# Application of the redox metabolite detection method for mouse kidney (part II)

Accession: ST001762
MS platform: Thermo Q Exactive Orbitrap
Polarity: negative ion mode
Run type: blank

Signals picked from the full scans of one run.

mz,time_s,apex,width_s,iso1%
313.129,170,1.2e5,9,-
464.195,170,1.2e5,4,-
294.179,170,1.2e5,7,-
471.235,170,1.2e5,9,-
331.175,170,1.2e5,4,-
149.061,170,1.1e5,9,-
414.192,170,1.1e5,9,-
297.145,170,1.0e5,4,-
225.149,170,1.0e5,9,-
225.008,170,9.8e4,9,-
461.240,170,9.4e4,6,-
311.133,170,9.0e4,6,-
309.280,170,8.7e4,4,-
256.138,170,8.6e4,6,-
297.243,170,8.4e4,4,-
358.142,170,8.4e4,6,-
331.141,170,8.3e4,4,-
391.208,170,8.3e4,4,-
333.112,170,8.2e4,7,-
163.077,170,8.1e4,10,-
289.120,170,8.0e4,7,-
285.098,170,8.0e4,7,-
287.131,170,7.6e4,3,-
490.411,170,7.0e4,4,-
460.330,170,7.0e4,4,-
252.124,170,6.8e4,10,-
327.119,170,6.8e4,6,-
433.202,170,6.7e4,7,-
221.082,170,6.7e4,3,-
454.317,170,6.6e4,4,-
278.111,170,6.6e4,4,-
310.177,170,6.2e4,4,-
251.139,170,6.2e4,4,-
409.173,170,6.1e4,6,-
426.225,171,4.4e5,19,30
330.171,171,3.0e5,21,-
268.119,171,2.8e5,7,-
337.906,171,1.2e5,9,-
167.054,171,4.0e5,7,-
239.059,171,3.3e5,22,-
240.143,171,2.3e5,14,-
156.094,171,1.9e5,15,-
384.167,171,1.7e5,10,-
116.959,171,1.5e5,9,-
259.082,171,1.2e5,6,-
290.029,171,1.2e5,3,-
92.022,171,1.1e5,6,-
179.082,171,1.1e5,6,-
309.182,171,1.0e5,7,-
477.262,171,1.0e5,7,-
189.040,171,9.3e4,6,-
263.140,171,9.1e4,4,-
275.114,171,9.0e4,7,-
199.000,171,9.0e4,6,-
344.135,171,8.9e4,7,-
557.273,171,8.6e4,18,-
291.135,171,8.5e4,10,-
538.276,171,8.2e4,4,-
348.870,171,7.8e4,7,-
339.904,171,7.7e4,10,-
411.090,171,7.6e4,4,-
324.145,171,7.4e4,6,-
356.101,171,7.3e4,3,-
330.156,171,7.2e4,4,-
271.082,171,6.7e4,7,-
280.207,171,6.7e4,4,-
446.203,171,6.5e4,4,-
264.160,173,4.3e5,37,-
223.134,173,1.3e5,35,-
159.103,173,1.0e5,7,-
227.129,173,7.2e4,4,-
328.155,173,5.7e4,6,-
233.155,174,4.3e5,37,18
191.129,174,1.2e5,10,-
249.977,174,1.1e5,3,-
244.985,174,1.1e5,7,-
145.087,174,1.0e5,12,-
199.134,174,9.6e4,10,-
287.113,174,8.1e4,4,-
93.019,174,7.5e4,6,-
84.009,176,2.5e5,37,-
261.113,176,1.7e5,13,-
184.961,176,1.6e5,7,-
329.124,176,1.2e5,17,-
325.141,176,9.7e4,4,-
241.127,176,8.8e4,7,-
283.256,176,7.0e4,4,-
233.191,176,6.1e4,12,-
279.135,176,6.0e4,4,-
166.047,177,4.5e5,15,-
103.999,177,2.0e5,25,-
85.027,177,1.2e5,9,-
236.174,177,1.1e5,3,-
142.051,177,1.0e5,9,-
324.165,177,7.5e4,4,-
217.123,177,7.4e4,7,-
311.296,177,7.1e4,4,-
291.088,177,6.8e4,4,-
221.155,177,6.2e4,6,-
312.117,177,5.9e4,4,-
168.082,179,3.5e5,34,-
185.118,179,1.7e5,34,-
460.219,179,1.1e5,16,-
308.114,179,1.0e5,4,-
162.893,179,9.9e4,6,-
301.123,179,7.8e4,12,-
333.112,179,7.7e4,10,-
253.144,179,7.7e4,6,-
133.087,180,4.0e5,35,-
243.087,180,3.7e5,34,-
383.183,180,3.2e5,21,30
407.230,180,2.1e5,15,11
125.900,180,1.6e5,10,-
282.098,180,1.6e5,22,-
301.130,180,1.5e5,6,-
426.168,180,1.4e5,22,-
242.220,180,1.4e5,6,-
212.129,180,1.2e5,7,-
241.072,180,1.1e5,13,-
236.104,180,9.7e4,6,-
313.078,180,9.0e4,6,-
331.141,180,8.2e4,7,-
346.872,180,8.0e4,6,-
225.113,180,7.7e4,10,-
193.123,180,7.7e4,7,-
103.004,180,7.6e4,6,-
353.200,180,6.5e4,6,-
285.098,180,6.5e4,7,-
221.118,180,5.9e4,3,-
278.111,180,5.8e4,6,-
264.124,180,5.7e4,6,-
318.156,182,3.5e5,15,-
166.047,182,3.2e5,16,-
180.103,182,2.7e5,9,-
237.108,182,2.4e5,7,-
449.216,182,2.4e5,8,-
262.153,182,1.9e5,37,-
80.965,182,1.8e5,28,-
237.144,182,1.6e5,9,-
272.114,182,1.5e5,6,-
241.144,182,1.4e5,36,-
659.302,182,1.3e5,6,43
237.026,182,1.3e5,7,-
299.152,182,1.2e5,6,-
237.105,182,1.1e5,9,-
461.240,182,1.0e5,6,-
275.113,182,9.3e4,9,-
251.104,182,8.9e4,9,-
301.149,182,8.9e4,3,-
392.150,182,7.5e4,4,-
416.193,182,6.5e4,3,-
237.084,182,6.0e4,4,-
365.173,182,5.8e4,3,-
280.119,182,5.8e4,4,-
321.107,183,2.6e5,23,20
135.045,183,2.6e5,34,-
347.150,183,2.0e5,9,-
237.610,183,1.6e5,4,-
173.118,183,1.6e5,6,-
258.098,183,1.3e5,26,-
430.202,183,9.3e4,9,-
190.080,183,9.1e4,10,-
237.148,183,8.2e4,4,-
327.119,183,7.4e4,4,-
279.143,183,7.3e4,21,-
320.161,183,7.0e4,6,-
290.103,183,6.4e4,4,-
220.147,184,1.2e5,21,-
240.088,185,2.6e5,35,-
229.072,185,2.2e5,23,-
322.177,185,1.9e5,12,-
167.071,185,1.7e5,15,-
333.134,185,1.7e5,22,-
342.156,185,1.6e5,25,-
358.130,185,1.6e5,7,-
251.165,185,1.3e5,6,-
195.077,185,1.3e5,18,-
390.177,185,1.2e5,10,-
281.151,185,1.2e5,12,-
151.076,185,1.1e5,7,-
285.134,185,1.0e5,13,-
220.600,185,1.0e5,15,-
252.124,185,1.0e5,7,-
211.061,185,1.0e5,6,-
142.087,185,9.4e4,16,-
307.130,185,9.4e4,6,-
330.156,185,9.1e4,7,-
297.145,185,9.1e4,4,-
237.028,185,8.0e4,4,-
300.076,185,7.6e4,4,-
372.167,185,7.2e4,4,-
403.180,185,7.2e4,7,-
431.030,185,7.0e4,12,-
353.172,185,6.9e4,9,-
500.229,185,6.6e4,9,-
476.230,185,6.4e4,4,-
340.177,185,6.0e4,6,-
327.109,186,1.4e5,26,-
253.086,186,7.3e4,9,-
250.112,186,6.3e4,4,-
